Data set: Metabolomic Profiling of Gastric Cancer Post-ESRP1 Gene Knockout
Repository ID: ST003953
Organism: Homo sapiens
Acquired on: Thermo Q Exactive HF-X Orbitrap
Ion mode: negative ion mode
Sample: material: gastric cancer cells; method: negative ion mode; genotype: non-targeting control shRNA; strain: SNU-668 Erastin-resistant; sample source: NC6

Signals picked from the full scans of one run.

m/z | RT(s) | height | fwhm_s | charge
186.0448 | 45 | 3.3e6 | 9 | 1
148.0429 | 45 | 2.8e6 | 9 | -
162.9561 | 45 | 2.7e6 | 13 | -
217.0115 | 45 | 1.4e6 | 8 | -
99.9247 | 45 | 1.1e6 | 13 | -
237.0018 | 45 | 9.9e5 | 8 | -
164.9530 | 45 | 9.1e5 | 12 | -
448.0174 | 45 | 6.7e5 | 6 | -
404.0532 | 45 | 4.8e5 | 7 | -
253.9811 | 45 | 4.5e5 | 6 | -
231.9672 | 45 | 4.2e5 | 7 | -
344.0320 | 46 | 1.9e6 | 5 | 1
71.0127 | 46 | 9.2e5 | 11 | -
225.0622 | 46 | 8.7e5 | 10 | -
401.9903 | 46 | 8.3e5 | 4 | -
426.0353 | 46 | 7.8e5 | 5 | -
247.0307 | 46 | 5.5e5 | 8 | -
616.9817 | 46 | 3.7e5 | 13 | -
602.0113 | 46 | 2.7e5 | 11 | -
457.9645 | 46 | 2.7e5 | 3 | -
260.0572 | 46 | 2.7e5 | 4 | -
435.9826 | 46 | 2.7e5 | 5 | -
117.9276 | 46 | 6.8e5 | 76 | -
388.0137 | 46 | 4.3e5 | 5 | -
305.0032 | 46 | 3.2e5 | 9 | -
386.0168 | 47 | 1.3e6 | 5 | -
463.9910 | 47 | 3.1e5 | 4 | -
204.9411 | 47 | 6.3e5 | 7 | -
172.9850 | 47 | 4.3e5 | 11 | -
194.9726 | 47 | 3.8e5 | 12 | -
403.9874 | 47 | 3.4e5 | 4 | -
157.0109 | 48 | 3.0e6 | 16 | -
363.0347 | 48 | 8.3e5 | 8 | -
385.0162 | 48 | 3.1e5 | 8 | -
148.9486 | 49 | 4.5e5 | 2 | -
173.0924 | 49 | 3.6e5 | 9 | -
191.0190 | 49 | 1.7e6 | 9 | -
167.0202 | 49 | 4.3e5 | 7 | -
720.0596 | 49 | 6.9e5 | 5 | 1
698.0774 | 49 | 4.8e5 | 4 | -
286.7719 | 49 | 3.4e5 | 16 | -
562.0348 | 49 | 2.9e5 | 9 | -
132.0292 | 50 | 3.3e6 | 4 | -
89.0085 | 50 | 1.8e6 | 6 | -
576.0298 | 50 | 2.9e5 | 7 | -
736.0331 | 50 | 2.8e5 | 4 | -
228.0638 | 50 | 1.4e6 | 18 | -
662.1009 | 50 | 1.2e6 | 6 | -
760.0773 | 50 | 3.9e5 | 7 | -
290.9192 | 51 | 5.7e5 | 9 | -
247.0447 | 51 | 4.4e5 | 11 | -
172.0105 | 52 | 4.1e5 | 10 | -
102.9557 | 52 | 3.2e6 | 6 | -
112.9845 | 52 | 3.1e6 | 6 | -
132.9453 | 52 | 2.7e6 | 3 | -
266.9222 | 52 | 4.7e5 | 6 | -
208.9632 | 52 | 4.2e5 | 6 | -
288.1199 | 52 | 3.6e5 | 7 | -
173.0042 | 53 | 2.2e6 | 10 | 1
250.9481 | 53 | 1.2e6 | 7 | -
185.9932 | 53 | 1.2e6 | 7 | -
304.8959 | 53 | 8.4e5 | 7 | -
203.0181 | 53 | 7.6e5 | 5 | -
312.9485 | 53 | 7.1e5 | 6 | -
302.8987 | 53 | 6.3e5 | 8 | -
187.9903 | 53 | 4.5e5 | 6 | -
247.9939 | 53 | 3.9e5 | 5 | -
268.9194 | 53 | 3.8e5 | 5 | -
181.0360 | 53 | 3.4e5 | 3 | -
288.9221 | 53 | 1.7e6 | 10 | -
286.9250 | 53 | 1.6e6 | 9 | -
136.0273 | 53 | 1.4e6 | 10 | -
252.9453 | 53 | 7.6e5 | 8 | -
254.9899 | 53 | 5.5e5 | 5 | -
233.0078 | 53 | 5.5e5 | 4 | -
154.8799 | 53 | 4.2e5 | 17 | -
75.0077 | 53 | 4.0e5 | 47 | -
92.0243 | 53 | 2.8e6 | 8 | -
132.9453 | 53 | 2.4e6 | 5 | -
192.9892 | 53 | 2.2e6 | 6 | 1
260.9772 | 53 | 3.4e5 | 5 | -
446.0602 | 53 | 3.2e5 | 9 | -
164.0111 | 54 | 2.7e5 | 9 | -
160.0607 | 54 | 4.4e5 | 12 | -
346.7747 | 54 | 3.2e5 | 9 | -
130.0499 | 56 | 2.6e6 | 2 | -
172.9615 | 56 | 3.7e5 | 7 | -
164.9563 | 57 | 2.0e6 | 10 | -
333.0936 | 57 | 1.8e6 | 8 | 1
377.0333 | 57 | 4.1e5 | 4 | -
115.0026 | 58 | 2.5e6 | 5 | -
152.0225 | 58 | 1.1e6 | 7 | -
248.0537 | 58 | 6.9e5 | 12 | -
219.0131 | 58 | 2.8e5 | 7 | -
210.9813 | 59 | 5.3e5 | 6 | -
270.9848 | 59 | 5.1e5 | 8 | -
196.9592 | 59 | 3.7e5 | 8 | -
132.0292 | 59 | 2.7e6 | 2 | -
188.9992 | 59 | 3.7e5 | 7 | -
236.8655 | 59 | 3.4e5 | 18 | -
108.0192 | 59 | 1.3e6 | 7 | -
174.9772 | 59 | 1.2e6 | 13 | -
249.0028 | 59 | 5.9e5 | 8 | -
176.9742 | 59 | 4.4e5 | 12 | -
214.0213 | 59 | 3.0e5 | 8 | -
108.9011 | 60 | 2.3e6 | 2 | -
110.0237 | 60 | 1.7e6 | 8 | -
118.0216 | 60 | 1.1e6 | 11 | -
236.9778 | 60 | 7.1e5 | 11 | -
361.0885 | 60 | 4.6e5 | 8 | -
189.9882 | 60 | 3.8e5 | 9 | -
210.8418 | 60 | 3.3e5 | 16 | -
244.0653 | 61 | 1.5e6 | 9 | -
301.0205 | 61 | 2.7e5 | 6 | -
132.0292 | 61 | 3.1e6 | 2 | -
103.0390 | 61 | 6.1e5 | 5 | -
89.0266 | 61 | 4.0e5 | 3 | -
341.0387 | 61 | 2.6e6 | 5 | -
289.0676 | 62 | 2.1e6 | 10 | -
99.0077 | 62 | 5.6e5 | 10 | -
152.0343 | 62 | 4.5e5 | 4 | -
140.0343 | 62 | 4.0e5 | 6 | -
336.8871 | 62 | 4.7e5 | 9 | -
400.0026 | 62 | 4.4e5 | 6 | -
200.0558 | 62 | 4.4e5 | 7 | -
122.0237 | 62 | 4.2e5 | 22 | -
352.8608 | 62 | 3.1e5 | 5 | -
214.9956 | 62 | 2.9e5 | 3 | -
110.0237 | 62 | 2.3e6 | 2 | 1
73.0284 | 62 | 8.4e5 | 12 | -
90.9872 | 62 | 5.7e5 | 5 | -
415.9763 | 62 | 3.7e5 | 6 | -
314.9051 | 62 | 3.4e5 | 8 | -
342.0437 | 63 | 3.6e6 | 6 | 1
306.0580 | 63 | 7.4e5 | 6 | -
132.0292 | 63 | 3.6e6 | 7 | 1
240.0510 | 63 | 1.7e6 | 4 | 1
134.9423 | 63 | 1.5e6 | 6 | -
145.0609 | 63 | 1.3e6 | 8 | -
155.8647 | 63 | 1.1e6 | 7 | -
358.0178 | 63 | 1.1e6 | 4 | 1
302.0515 | 63 | 3.7e6 | 4 | -
136.8907 | 63 | 1.6e6 | 7 | -
300.0252 | 63 | 8.9e5 | 8 | -
205.8392 | 63 | 6.9e5 | 9 | -
135.8938 | 63 | 6.3e5 | 7 | -
462.0035 | 63 | 5.5e5 | 4 | -
196.0609 | 63 | 3.3e5 | 3 | -
199.0718 | 63 | 3.2e5 | 9 | -
284.0409 | 63 | 2.9e5 | 4 | -
153.8677 | 64 | 1.6e6 | 8 | -
321.0491 | 64 | 8.7e5 | 4 | -
315.9990 | 64 | 4.7e5 | 3 | -
217.0825 | 64 | 4.6e5 | 5 | -
440.0210 | 64 | 4.4e5 | 4 | -
311.9577 | 64 | 4.3e5 | 5 | -
218.0665 | 64 | 3.1e5 | 6 | -
137.8909 | 64 | 2.8e5 | 7 | -
238.0249 | 64 | 2.3e6 | 11 | 1
303.0831 | 64 | 1.7e6 | 4 | 1
253.9990 | 64 | 1.1e6 | 7 | 1
313.9547 | 64 | 3.6e5 | 6 | -
216.0427 | 64 | 3.6e5 | 5 | -
181.0692 | 64 | 9.4e5 | 4 | -
285.0726 | 64 | 7.1e5 | 4 | -
246.1092 | 64 | 4.7e5 | 4 | -
201.8014 | 64 | 3.9e5 | 7 | -
190.8917 | 64 | 3.7e5 | 8 | -
295.9836 | 64 | 3.5e5 | 6 | -
273.9893 | 64 | 3.1e5 | 5 | -
209.8333 | 64 | 2.9e5 | 9 | -
192.8889 | 64 | 2.8e5 | 10 | -
112.9845 | 65 | 2.6e6 | 2 | -
131.0452 | 65 | 1.8e6 | 5 | -
325.0651 | 65 | 3.8e5 | 5 | -
130.8882 | 65 | 2.9e5 | 11 | -
197.8073 | 66 | 3.4e6 | 7 | -
199.8044 | 66 | 1.6e6 | 7 | -
207.8362 | 66 | 7.4e5 | 9 | -
224.0097 | 66 | 4.2e5 | 12 | -
102.9557 | 66 | 3.4e6 | 5 | -
195.8102 | 66 | 2.6e6 | 7 | -
164.8353 | 66 | 2.0e6 | 7 | -
157.8620 | 66 | 6.3e5 | 8 | -
290.9287 | 66 | 3.2e5 | 6 | -
292.9256 | 66 | 3.0e5 | 7 | -
213.8888 | 66 | 4.2e5 | 7 | -
131.0533 | 66 | 3.5e5 | 5 | -
108.9009 | 67 | 3.1e6 | 5 | -
122.8931 | 67 | 3.2e5 | 6 | -
188.0090 | 67 | 2.9e5 | 5 | -
131.0816 | 67 | 1.1e6 | 2 | -
158.8458 | 67 | 4.7e5 | 6 | -
128.0343 | 67 | 1.7e6 | 7 | -
170.8325 | 67 | 4.7e5 | 7 | -
89.0382 | 67 | 7.4e5 | 1 | -
150.8858 | 68 | 7.9e5 | 33 | -
96.9507 | 68 | 5.9e5 | 8 | -
159.8592 | 68 | 2.9e5 | 11 | -
226.8159 | 68 | 2.9e5 | 16 | -
